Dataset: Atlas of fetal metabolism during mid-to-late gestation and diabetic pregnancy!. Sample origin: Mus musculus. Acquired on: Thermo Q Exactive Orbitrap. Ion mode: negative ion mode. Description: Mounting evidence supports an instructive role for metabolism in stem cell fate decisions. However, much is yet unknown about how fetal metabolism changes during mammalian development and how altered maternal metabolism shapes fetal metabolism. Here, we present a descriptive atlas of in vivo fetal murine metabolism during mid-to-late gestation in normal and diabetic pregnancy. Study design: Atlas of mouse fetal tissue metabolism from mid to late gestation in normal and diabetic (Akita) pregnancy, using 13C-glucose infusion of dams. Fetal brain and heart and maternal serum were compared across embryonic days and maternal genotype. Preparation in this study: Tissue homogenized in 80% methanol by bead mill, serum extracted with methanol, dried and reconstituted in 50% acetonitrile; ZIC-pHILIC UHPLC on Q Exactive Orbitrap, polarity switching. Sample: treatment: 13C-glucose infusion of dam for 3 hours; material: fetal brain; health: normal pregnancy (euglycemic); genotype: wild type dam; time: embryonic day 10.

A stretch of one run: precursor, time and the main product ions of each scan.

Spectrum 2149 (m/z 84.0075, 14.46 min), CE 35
77.936  10000, 79.632  8770, 62.739  8604, 62.745  8247, 74.563  7920

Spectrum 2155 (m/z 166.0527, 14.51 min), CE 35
166.053  10000, 79.956  3838, 68.994  1262, 122.966  422, 80.963  267, 140.976  188, 60.992  152

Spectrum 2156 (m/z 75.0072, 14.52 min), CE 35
75.007  10000, 72.991  555, 63.933  168

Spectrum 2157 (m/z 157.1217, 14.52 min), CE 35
90.970  10000, 157.122  6245, 78.957  1062, 74.992  1032, 113.060  642, 139.075  258, 133.017  233, 80.077  202

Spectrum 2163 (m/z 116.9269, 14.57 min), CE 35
116.927  10000, 99.924  1532, 73.028  1377, 60.992  1206, 72.968  435, 74.992  208, 99.007  140, 59.012  134

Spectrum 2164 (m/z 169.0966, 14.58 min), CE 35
169.096  10000, 125.095  1987, 78.957  1567, 142.122  948, 92.933  781, 100.119  665, 102.083  613, 159.979  609

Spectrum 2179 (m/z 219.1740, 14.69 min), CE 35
219.174  10000, 78.957  110

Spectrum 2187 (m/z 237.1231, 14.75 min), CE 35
237.123  10000, 166.053  2598, 193.133  1307, 78.957  664, 61.987  352, 59.012  319, 218.908  281, 222.151  261, 96.080  253, 95.886  226

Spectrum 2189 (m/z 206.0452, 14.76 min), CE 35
166.053  10000, 74.992  940, 79.956  839, 188.938  519, 140.964  501, 56.994  392, 158.974  251, 162.958  235

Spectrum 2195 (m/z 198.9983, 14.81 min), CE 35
128.995  10000, 68.994  2847, 58.992  1918, 146.986  1522, 78.957  892, 154.958  890, 176.940  750, 172.975  279, 130.991  253, 132.982  238

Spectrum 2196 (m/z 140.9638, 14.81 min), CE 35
74.992  10000, 75.993  877, 140.964  426, 56.994  293, 117.039  222

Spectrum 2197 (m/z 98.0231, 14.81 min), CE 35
98.023  10000, 80.961  599, 78.957  383, 78.036  373
